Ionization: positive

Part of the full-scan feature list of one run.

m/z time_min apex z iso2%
498.501 15.07 4.0e1 - -
284.909 15.07 3.1e1 - -
448.252 15.07 3.0e1 - -
662.668 15.07 2.9e1 - -
578.192 15.07 1.9e1 - -
643.606 15.07 1.7e1 - -
608.613 15.08 4.4e1 - -
586.539 15.08 3.0e1 - -
544.481 15.08 2.9e1 - -
492.465 15.08 2.8e1 - -
453.785 15.08 2.7e1 - -
628.576 15.08 2.6e1 - -
647.621 15.08 2.4e1 - -
154.968 15.08 2.2e1 - -
464.429 15.08 1.9e1 - -
186.982 15.09 7.3e1 - -
508.482 15.09 6.4e1 - -
115.966 15.09 6.2e1 - -
520.492 15.09 5.2e1 - -
634.617 15.09 5.1e1 - -
101.507 15.09 4.3e1 - -
158.971 15.09 2.5e1 - -
533.494 15.09 2.2e1 - -
528.246 15.09 2.0e1 - -
629.596 15.09 1.6e1 - -
592.574 15.09 6.1e1 - -
540.543 15.09 5.7e1 - -
600.537 15.09 3.5e1 - -
572.511 15.09 3.4e1 - -
677.661 15.09 1.5e1 - -
510.501 15.10 6.5e1 1 -
512.513 15.10 5.1e1 - -
664.662 15.10 4.2e1 - -
513.523 15.10 2.0e1 - -
467.417 15.10 1.4e1 - -
506.259 15.11 6.9e1 - -
142.989 15.11 4.7e1 - -
610.617 15.11 4.6e1 - -
644.598 15.11 3.9e1 - -
518.478 15.11 3.8e1 - -
535.506 15.11 3.3e1 - -
577.542 15.11 2.9e1 - -
466.266 15.11 2.8e1 - -
497.488 15.11 2.5e1 - -
625.643 15.11 1.8e1 - -
469.447 15.11 1.2e1 - -
539.192 15.12 6.4e1 - -
568.582 15.12 4.7e1 - -
492.448 15.12 3.9e1 - -
616.583 15.12 3.8e1 - -
527.238 15.12 3.8e1 - -
595.600 15.12 3.2e1 - -
448.260 15.12 3.1e1 - -
704.702 15.12 2.1e1 - -
467.282 15.12 1.6e1 - -
286.907 15.12 1.5e1 - -
313.910 15.13 3.1e1 - -
530.482 15.13 3.0e1 - -
680.695 15.13 2.0e1 - -
643.586 15.13 1.7e1 - -
679.698 15.13 1.6e1 - -
677.674 15.13 1.3e1 - -
552.550 15.14 7.3e1 - -
574.533 15.14 5.2e1 - -
662.658 15.14 3.2e1 - -
146.984 15.14 2.7e1 - -
559.387 15.14 2.6e1 - -
528.544 15.14 2.5e1 - -
113.517 15.14 2.3e1 - -
573.521 15.14 1.5e1 - -
587.561 15.14 1.3e1 - -
243.882 15.15 6.8e1 - -
313.269 15.15 5.3e1 - -
650.649 15.15 4.0e1 - -
311.257 15.15 3.5e1 - -
114.017 15.15 3.1e1 - -
607.586 15.15 2.8e1 - -
270.092 15.15 2.7e1 - -
156.989 15.15 2.6e1 - -
464.412 15.15 1.7e1 - -
632.601 15.15 4.4e1 - -
117.961 15.15 2.7e1 - -
113.963 15.15 2.5e1 - -
499.499 15.15 2.3e1 - -
452.422 15.15 2.1e1 - -
442.436 15.15 2.0e1 - -
670.622 15.15 2.0e1 - -
241.892 15.15 1.9e1 - -
102.506 15.15 1.4e1 - -
145.956 15.16 6.8e1 - -
590.567 15.16 6.0e1 1 -
270.099 15.16 2.2e1 - -
536.190 15.16 1.1e1 - -
560.513 15.17 6.0e1 - -
582.588 15.17 5.1e1 - -
101.508 15.17 5.0e1 - -
165.993 15.17 4.4e1 - -
561.526 15.17 2.9e1 - -
649.647 15.17 2.7e1 - -
137.966 15.17 2.3e1 - -
